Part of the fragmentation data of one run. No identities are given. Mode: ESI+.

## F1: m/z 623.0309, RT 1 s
Mass = 204.9745 287.9492 289.9420 291.9438 309.9448 329.9583 331.9550 333.9446 349.9711 351.9612 353.9578 373.9628 391.9822 393.9686 395.9672 413.9792 415.9714 455.9890 457.9844 475.9911 476.9966 477.9872 478.9920 540.0072 541.0095 558.0199 559.0267 623.0320
Relative intensity = 3 3 4 4 3 4 14 4 4 7 7 3 5 21 5 11 16 20 7 21 3 39 4 100 11 29 4 95

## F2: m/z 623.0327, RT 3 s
Mass = 125.9945 245.9367 269.9364 289.9417 290.9300 291.9362 309.9482 311.9427 331.9547 333.9543 351.9603 353.9543 373.9594 393.9688 395.9587 413.9753 414.9403 415.9689 455.9860 457.9810 475.9931 477.9896 478.9812 540.0059 541.0076 558.0157 559.0332 623.0333
Relative intensity = 4 4 5 9 7 5 5 5 13 4 9 5 5 23 6 14 4 12 18 4 23 42 4 100 12 39 5 94

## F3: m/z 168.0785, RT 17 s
Mass = 95.0327 95.0642 96.0666 103.0576 104.0651 107.0649 109.0464 109.0659 110.0659 120.0825 121.0647 121.0851 122.0947 123.0454 124.0712 124.0898 134.0517 149.0313 149.1103 151.0498 151.0963 166.0723 168.0800
Relative intensity = 3 100 7 45 4 5 2 4 3 53 2 12 4 3 4 6 2 3 3 3 2 2 7

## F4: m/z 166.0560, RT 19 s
Mass = 95.0630 99.0278 102.0542 103.0590 104.0415 104.0604 106.0600 107.0749 118.0698 119.0781 120.0357 120.0826 121.0311 121.0845 149.0461
Relative intensity = 38 3 7 76 3 7 4 4 3 3 3 100 3 17 4

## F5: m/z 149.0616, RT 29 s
Mass = 96.0497 103.0552 104.0534 105.0420 106.0742 120.0833 121.0888 134.0903 138.0934 140.0779 146.1006 147.1079
Relative intensity = 17 100 17 28 32 73 32 23 45 15 30 15

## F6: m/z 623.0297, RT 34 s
Mass = 247.9290 287.9425 289.9391 290.9233 291.9395 309.9571 329.9581 331.9559 349.9607 351.9544 352.9498 353.9500 373.9668 391.9735 393.9678 395.9760 411.9860 413.9767 415.9703 455.9902 457.9818 475.9909 477.9874 478.9807 540.0051 541.0073 558.0162 623.0304
Relative intensity = 5 4 8 6 4 4 6 14 6 10 5 8 6 5 27 6 7 16 21 22 6 27 47 6 100 10 36 91

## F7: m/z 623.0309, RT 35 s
Mass = 204.9750 248.9827 269.9339 287.9509 289.9476 291.9404 329.9588 331.9531 333.9457 349.9608 351.9592 352.9456 353.9459 354.9384 393.9702 395.9654 411.9731 413.9773 415.9780 455.9885 457.9815 475.9977 477.9898 478.9794 540.0054 541.0104 558.0182 623.0314
Relative intensity = 5 4 4 6 12 6 4 13 5 5 11 5 4 5 27 10 4 16 10 26 8 21 50 6 100 10 34 88

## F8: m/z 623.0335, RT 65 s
Mass = 245.9435 274.9342 287.9475 289.9425 291.9373 311.9468 331.9555 333.9454 349.9610 351.9566 353.9518 354.9392 371.9689 393.9709 395.9678 411.9851 413.9791 415.9720 455.9877 457.9854 475.9932 477.9898 478.9890 540.0049 541.0114 558.0161 559.0197 623.0329
Relative intensity = 5 5 6 8 5 4 15 4 5 10 5 4 4 23 4 4 20 15 23 7 24 43 8 100 11 37 5 92

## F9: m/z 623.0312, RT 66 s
Mass = 125.9966 247.9368 269.9414 289.9407 290.0057 290.9270 291.9436 311.9472 329.9606 331.9517 333.9517 351.9597 353.9585 373.9669 393.9677 395.9693 413.9762 415.9740 455.9930 457.9807 475.9932 477.9889 478.9786 540.0049 541.0063 558.0121 559.0247 623.0322
Relative intensity = 4 4 7 6 5 9 5 4 5 12 6 9 4 5 20 6 17 17 24 7 23 41 5 100 12 36 5 83

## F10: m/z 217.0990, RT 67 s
Mass = 96.0541 98.1029 103.0428 103.0583 117.0740 130.0676 131.0640 138.0956 143.0757 144.0831 145.0707 145.0907 149.0285 168.0846 169.0245 182.0994 185.1130 192.9529 198.1279 199.1245 202.0656 207.1170 214.9595 215.0842 215.1131
Relative intensity = 5 4 4 9 5 8 5 5 7 100 9 13 5 17 5 6 5 5 32 12 6 5 5 7 9

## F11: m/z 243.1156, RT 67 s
Mass = 98.9852 103.0574 127.0811 130.0624 133.1016 138.0921 142.0987 146.1021 157.1060 166.0897 172.0882 183.0938 184.0770 184.1005 185.1077 197.1110 199.0761 201.0966 213.1616 214.9344 220.1060 241.1516 243.1165
Relative intensity = 6 6 9 8 5 8 5 6 5 9 5 7 6 9 9 17 12 9 5 5 6 5 100

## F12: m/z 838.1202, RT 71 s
Mass = 144.0823 145.0891 171.0930 217.0980 218.0972 539.9881 540.0301 621.8872 622.0270 623.0358
Relative intensity = 26 4 3 27 4 4 3 5 100 13

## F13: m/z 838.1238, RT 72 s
Mass = 144.0809 145.0907 217.0992 218.1037 540.0193 621.9039 622.0300 623.0325 624.0303
Relative intensity = 19 3 27 2 2 6 100 9 2

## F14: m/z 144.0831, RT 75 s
Mass = 103.0575 104.0564 115.0395 115.0566 117.0326 117.0631 118.0682 123.0246 127.0517 128.0561 129.0582 142.0707 144.0831
Relative intensity = 17 5 8 20 8 30 4 5 5 12 11 16 100

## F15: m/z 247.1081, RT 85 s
Mass = 103.0589 114.0678 118.0349 118.0648 121.0694 127.8906 130.0677 132.0891 139.1316 144.0757 145.0787 146.0644 156.0709 157.0818 158.0777 158.0968 159.0926 161.0515 167.0124 179.0031 185.0722 186.0793 190.0656 202.1230 203.0821 204.0869 227.0894 228.1073
Relative intensity = 7 6 4 4 4 3 9 5 5 8 23 6 6 31 9 5 8 4 4 4 74 7 4 5 100 9 4 9

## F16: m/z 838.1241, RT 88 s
Mass = 144.0831 145.0868 217.0989 218.0971 540.0081 621.8504 622.0294 623.0327 624.0245
Relative intensity = 26 4 30 3 4 2 100 14 2

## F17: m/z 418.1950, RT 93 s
Mass = 130.0610 130.0890 144.0824 145.0866 188.0735 198.9962 217.0612 217.0976 218.0970 229.0939 298.0478
Relative intensity = 2 2 100 13 6 2 3 40 4 2 2

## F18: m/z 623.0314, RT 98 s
Mass = 204.9718 269.9345 287.9450 289.9440 291.9415 292.9272 329.9598 331.9510 333.9513 351.9570 352.9465 353.9605 371.9698 373.9625 393.9682 395.9666 413.9772 415.9726 455.9885 457.9770 475.9934 477.9880 478.9861 540.0052 541.0133 558.0158 559.0226 623.0328
Relative intensity = 5 5 7 11 6 5 5 12 6 10 4 6 5 7 23 5 17 11 19 7 22 45 4 100 14 31 5 84

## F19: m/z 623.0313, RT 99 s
Mass = 125.9930 204.9785 245.9376 269.9381 287.9491 289.9448 290.9287 291.9395 311.9452 331.9545 351.9597 352.9463 353.9553 373.9678 391.9694 393.9702 413.9787 415.9728 455.9839 457.9781 475.9947 477.9882 478.9818 539.8639 540.0054 541.0042 558.0187 623.0300
Relative intensity = 5 4 3 6 6 10 6 5 4 14 9 4 4 5 4 22 16 16 20 7 25 37 5 4 100 9 39 87

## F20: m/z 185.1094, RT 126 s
Mass = 103.0596 117.0626 118.0672 133.9785 138.9573 141.0667 144.0735 155.0135 157.0790 158.0847 163.0239 170.0819 174.9996 185.1083
Relative intensity = 13 4 16 4 3 3 8 3 24 3 3 3 3 100

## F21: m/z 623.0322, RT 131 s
Mass = 204.9769 248.9830 269.9399 274.9278 287.9470 289.9455 290.9272 291.9385 329.9590 331.9528 333.9523 351.9596 353.9554 393.9703 395.9659 413.9789 415.9714 455.9875 457.9816 475.9944 476.9884 477.9088 477.9879 478.9883 540.0071 541.0126 558.0153 623.0320
Relative intensity = 5 5 5 5 6 7 8 4 6 12 4 9 8 23 4 17 13 18 6 26 4 5 39 6 100 10 33 80

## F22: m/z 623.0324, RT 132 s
Mass = 125.9941 269.9372 287.9466 289.9461 290.9273 291.9430 292.9218 311.9495 329.9549 331.9551 333.9505 351.9596 353.9562 373.9662 391.9717 393.9709 395.9676 413.9774 415.9738 455.9865 457.9799 475.9896 477.9917 478.9782 540.0076 541.0116 558.0151 623.0341
Relative intensity = 4 4 5 7 4 4 4 4 5 14 4 9 6 5 4 21 6 18 16 20 7 21 36 6 100 13 33 84

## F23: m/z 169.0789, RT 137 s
Mass = 115.0546 141.0365 141.0835 169.0799
Relative intensity = 22 5 3 100

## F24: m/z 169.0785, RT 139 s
Mass = 114.9644 115.0571 121.1076 141.0581 142.0725 146.0952 154.0719 160.0758 169.0780
Relative intensity = 2 20 3 2 6 2 3 3 100

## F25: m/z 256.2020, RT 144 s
Mass = 98.0501 98.0608 109.0775 111.1017 112.0784 121.0697 125.1107 137.1098 139.1174 140.1057 141.1139 142.0691 142.1278 143.1310 151.0525 155.1149 155.1652 172.1362 183.1507 184.1534 210.1326 213.0948 213.1256 213.1615 214.1602 222.1747 254.1151 256.2018
Relative intensity = 15 16 8 6 9 12 8 11 9 13 7 7 44 6 9 11 6 17 100 11 8 7 13 55 16 7 6 24

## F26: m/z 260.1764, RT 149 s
Mass = 102.0584 103.0615 109.0849 115.0580 117.0749 119.0815 121.0703 134.0706 136.0869 144.0282 144.0840 146.0981 147.0522 147.0821 148.0902 157.0806 158.0693 158.0961 171.0916 174.0950 176.1094 177.1078 185.1098 187.0481 187.1244 188.1241 198.1042 217.1328
Relative intensity = 11 11 7 8 24 8 11 7 7 11 100 40 9 61 13 9 11 9 10 8 15 9 13 8 58 9 8 20

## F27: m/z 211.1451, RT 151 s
Mass = 97.0794 108.0484 110.0699 111.0969 112.0787 118.0695 120.0870 121.0656 122.1037 132.1047 153.0459 157.0872 163.0217 164.1254 165.1356 167.0666 168.0681 183.0848 185.0306 185.0725 186.0712 187.0811 194.0116 195.0683 198.1371 201.1033 209.1244 211.1469
Relative intensity = 24 4 5 4 6 3 7 17 4 5 3 4 4 6 5 10 4 4 10 100 6 4 5 6 4 5 6 78

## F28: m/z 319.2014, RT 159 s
Mass = 121.0681 122.0479 122.0721 152.0852 156.0673 161.0737 167.1458 169.0426 175.0790 185.0549 186.0670 192.1056 200.0446 206.0553 208.1090 209.0369 211.1254 213.1248 231.1123 257.0827 257.1348 271.0594 280.1534 299.1726 300.2000 301.1859 302.1935 319.2007
Relative intensity = 26 8 8 5 7 8 5 6 5 8 7 5 5 5 5 6 5 5 8 5 7 5 7 5 5 56 11 100

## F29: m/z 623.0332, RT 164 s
Mass = 125.9957 247.9343 287.9485 289.9417 290.9272 291.9391 309.9541 329.9559 331.9527 333.9454 351.9606 353.9582 393.9718 395.9699 413.9352 413.9778 415.9725 416.9607 455.9896 457.9873 475.9906 477.9903 478.9916 540.0049 541.0098 558.0176 559.0248 623.0331
Relative intensity = 5 4 7 10 4 6 5 5 14 6 9 7 27 4 5 17 18 5 19 8 26 44 5 98 12 35 6 100

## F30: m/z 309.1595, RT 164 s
Mass = 103.0585 107.0886 120.0820 121.0371 121.0691 122.0660 122.0783 124.0908 133.1043 151.1071 158.1153 165.1061 169.0801 170.0869 179.1077 183.1136 189.1042 193.0841 193.1362 209.0967 224.0954 232.1398 253.1351 265.1303 307.0921 307.1571 307.1981 309.1603
Relative intensity = 8 9 11 7 100 6 7 7 9 6 6 6 14 6 6 11 84 8 6 6 8 9 7 8 7 10 18 23

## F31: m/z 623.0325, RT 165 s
Mass = 269.9331 289.9412 290.9325 291.9405 292.9281 309.9468 311.9467 329.9575 331.9509 333.9510 351.9587 353.9583 373.9644 393.9696 395.9657 411.9853 413.9734 415.9728 455.9876 457.9869 475.9933 477.9892 478.9932 540.0049 541.0086 558.0165 602.0253 623.0307
Relative intensity = 5 11 6 6 4 4 4 4 11 6 10 7 5 24 5 4 15 12 20 8 23 38 4 100 10 34 4 76

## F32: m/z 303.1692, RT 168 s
Mass = 98.0674 98.1002 103.0425 105.0734 117.0675 121.0665 122.0717 127.1204 142.0872 144.0776 146.0916 147.0605 147.0849 149.0620 162.0938 175.0895 183.1144 184.1218 185.1012 200.1080 204.1002 217.0739 220.1028 221.1354 227.0944 259.1433 272.1688 303.1671
Relative intensity = 4 5 4 7 5 47 9 4 4 5 4 5 13 5 6 5 100 8 3 4 3 4 6 5 4 4 4 33

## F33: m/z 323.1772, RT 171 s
Mass = 101.0275 101.0816 103.0565 106.0640 116.0743 121.0701 122.0734 125.0740 134.1028 136.0747 144.0846 153.0472 178.0920 185.1000 192.0771 201.1027 203.1191 204.0812 204.1174 205.1122 209.1330 266.0937 276.1482 283.1393 294.1590 321.1785 321.2195 323.1746
Relative intensity = 7 7 10 7 7 66 13 6 14 7 6 8 8 7 6 13 100 6 10 6 12 6 6 7 6 10 7 65

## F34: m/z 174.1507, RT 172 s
Mass = 98.9792 103.0589 117.0523 119.0499 128.0487 133.0582 146.0655 172.0646
Relative intensity = 29 28 26 70 26 30 100 22

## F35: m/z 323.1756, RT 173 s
Mass = 96.0734 99.0512 103.0286 103.0475 120.0777 121.0680 122.0736 130.0634 135.0616 138.1091 150.1051 154.0321 162.1339 164.1122 169.0358 177.1166 188.0949 189.0778 199.1118 201.1002 203.1155 204.1230 223.0682 253.1218 262.1520 281.1915 289.1985 305.1407
Relative intensity = 5 5 5 6 5 100 7 6 6 6 6 5 5 6 5 5 5 6 7 14 73 21 5 5 8 5 5 5

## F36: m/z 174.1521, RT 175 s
Mass = 103.0564 108.9213 118.0699 119.0503 120.0712 128.0582 130.0665 133.0343 133.0522 146.0633 158.0493 162.0545 172.0649
Relative intensity = 22 18 39 47 20 20 31 24 100 58 33 17 31

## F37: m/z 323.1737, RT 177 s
Mass = 103.0583 104.0591 120.0862 121.0675 122.0723 132.0864 136.0620 136.0772 150.0816 157.1339 159.0869 198.0838 201.1029 203.1199 204.0982 204.1237 205.0804 218.0862 222.1078 222.1328 229.1115 246.1551 255.1132 268.1245 279.1343 306.1655 321.2018 323.1756
Relative intensity = 10 5 5 100 8 5 5 4 4 3 5 3 8 80 3 27 4 3 6 4 4 4 3 4 4 3 4 73

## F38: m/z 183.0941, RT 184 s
Mass = 109.0825 118.0733 128.0619 130.0681 131.0026 140.0545 148.9756 168.0715 176.1222 183.0939
Relative intensity = 5 6 5 7 5 5 7 16 5 100

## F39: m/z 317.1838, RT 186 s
Mass = 98.0688 103.0576 121.0685 122.0773 131.0545 135.0706 144.0876 154.0766 157.0845 158.0559 175.1216 197.1283 198.0838 198.1375 201.1107 202.1114 203.0808 203.1187 215.1142 228.1105 234.1077 241.0970 255.1064 267.1558 273.1252 274.1285 315.2001 317.1866
Relative intensity = 7 6 59 4 5 5 7 4 5 6 5 100 6 13 4 4 9 9 5 4 7 7 5 5 12 4 4 63

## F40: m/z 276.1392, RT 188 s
Mass = 95.0489 103.0573 104.0647 105.0710 106.0739 121.0681 122.0703 133.0348 134.0662 148.0772 156.0846 157.0864 158.0644 160.0687 161.0733 162.0634 173.0696 187.0369 187.0881 202.0977 203.0802 205.1024 233.1254
Relative intensity = 2 22 3 2 2 100 8 3 3 2 85 14 2 5 33 2 4 2 8 3 3 2 3

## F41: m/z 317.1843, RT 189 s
Mass = 103.0596 115.0604 121.0278 121.0663 122.0709 149.0622 185.1091 186.0948 190.0943 197.0663 197.1301 198.1324 199.1186 203.0808 215.0944 217.0752 223.1418 255.1065 256.1121 271.1772 317.1853
Relative intensity = 6 3 3 50 4 2 2 2 2 3 100 14 2 5 3 2 2 5 3 2 38

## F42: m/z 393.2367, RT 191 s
Mass = 110.0698 121.0678 135.0979 140.0978 148.0751 149.0238 151.0951 156.0588 158.0887 162.0927 164.1190 172.1135 175.0832 183.0990 190.0954 191.0764 192.0238 195.1591 215.1220 230.1097 235.1527 247.1102 255.0939 365.1665 375.1638 375.2126 391.2313 393.2391
Relative intensity = 11 48 10 9 11 15 11 9 9 15 9 10 14 9 13 14 9 8 9 9 9 12 11 9 9 28 9 100

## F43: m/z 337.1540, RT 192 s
Mass = 98.0625 103.0589 104.0655 107.0516 120.0850 121.0681 122.0711 130.0947 150.0963 156.0984 166.0848 167.0323 167.0646 170.0849 175.0842 175.1029 189.1046 215.1188 217.0990 217.1350 218.1074 218.1341 229.0971 249.1447 279.1299 284.1031 334.2420 337.1544
Relative intensity = 5 9 4 7 6 100 4 4 7 5 6 4 4 6 5 5 7 12 84 12 11 7 5 5 5 5 4 41

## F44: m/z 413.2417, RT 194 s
Mass = 110.0718 121.0675 122.0726 150.0942 164.1098 171.0693 176.1178 180.0950 182.0955 182.1192 186.1126 190.1239 196.1037 220.1277 229.1020 232.1344 240.1411 258.1348 261.1585 262.1681 280.0916 300.1743 331.2242 381.2148 382.2231 393.1388 411.2311 413.2417
Relative intensity = 5 35 8 8 19 4 6 4 5 4 4 6 4 5 12 9 4 4 19 6 5 4 4 45 14 4 6 100

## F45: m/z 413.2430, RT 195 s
Mass = 110.0615 121.0697 141.1122 144.0809 150.0936 157.0786 164.0689 164.1089 174.1009 177.0975 199.1494 227.1450 229.1070 232.1343 243.1087 247.1379 257.0876 258.1014 261.1580 262.1639 269.0716 284.1743 339.2144 354.2253 381.1512 381.2150 382.2165 413.2430
Relative intensity = 3 35 3 4 5 4 3 23 3 5 3 3 3 4 3 3 3 3 12 4 3 3 3 3 5 36 13 100

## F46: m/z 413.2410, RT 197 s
Mass = 103.0573 107.0547 119.0594 121.0686 122.0721 126.0244 136.0779 150.0952 162.1001 164.0644 164.0807 164.1110 165.1115 180.0992 190.1237 204.1279 211.1108 218.1145 232.1337 261.1642 262.1517 339.1842 381.1421 381.2175 382.2187 394.2221 411.2565 413.2405
Relative intensity = 1 1 1 33 2 2 1 3 1 1 2 15 2 1 3 2 1 1 3 10 1 1 3 45 11 2 1 100

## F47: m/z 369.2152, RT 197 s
Mass = 110.0784 110.1024 117.0612 121.0685 122.0651 129.1042 138.0543 147.0825 150.0671 150.0932 151.0901 154.1289 183.1238 189.0766 222.1548 231.1501 234.1492 236.1257 236.1822 237.1133 239.1360 249.1621 254.1204 263.1388 265.0840 292.1761 367.2303 369.2175
Relative intensity = 2 2 2 40 3 2 1 1 3 33 3 1 1 1 4 3 1 1 2 2 2 14 1 2 2 2 2 100

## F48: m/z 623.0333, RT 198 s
Mass = 125.9926 204.9764 287.9493 289.9431 290.9302 309.9510 329.9582 331.9537 333.9527 351.9589 353.9546 373.9589 391.9737 393.9725 395.9721 411.9850 413.9779 415.9707 455.9846 457.9838 475.9905 477.9905 478.9807 540.0071 541.0026 558.0132 559.0155 623.0332
Relative intensity = 4 6 7 8 5 5 4 13 4 10 6 5 5 25 5 5 19 16 20 8 24 47 5 100 12 33 6 87

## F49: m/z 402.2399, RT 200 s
Mass = 110.0691 114.0684 120.0850 121.0679 127.0909 134.0816 150.0889 164.0453 167.1268 177.1446 188.1156 208.1230 213.1277 241.1281 281.1289 290.1485 312.2046 313.2093 314.2209 340.1454 340.2021 341.1741 358.2170 358.2323 360.1577 399.2255 400.2180 402.2345
Relative intensity = 7 8 14 34 7 7 11 9 11 7 9 12 9 8 14 7 65 16 16 8 31 7 8 9 7 8 18 100

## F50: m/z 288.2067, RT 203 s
Mass = 105.0733 106.0752 120.0838 121.0687 131.0745 133.0672 134.0699 144.0514 144.0847 145.0891 146.0986 147.1015 158.1003 160.1150 162.0914 169.0785 170.0983 174.0913 175.1122 176.1135 187.1245 188.1231 203.1162 204.1371 245.1655 246.1727 288.2067
Relative intensity = 30 2 3 14 3 100 12 4 27 4 26 4 4 3 6 3 9 12 13 3 37 4 7 8 24 5 12

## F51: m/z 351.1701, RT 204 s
Mass = 103.0577 107.0496 120.0822 121.0374 121.0676 122.0720 131.0467 164.1176 171.0915 185.1106 203.0819 203.1230 222.1201 225.1021 231.1138 232.0914 232.1189 233.1176 243.0971 245.0744 272.0642 349.1473 349.1749 349.2437 351.1664
Relative intensity = 7 7 3 3 65 11 5 4 4 2 3 4 2 2 100 6 19 4 2 3 2 2 2 6 50

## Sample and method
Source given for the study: animalia
MS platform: maXis
Preparation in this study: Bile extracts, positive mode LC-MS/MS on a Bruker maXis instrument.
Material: bile
Method: positive mode LC-MS/MS, maXis
Project: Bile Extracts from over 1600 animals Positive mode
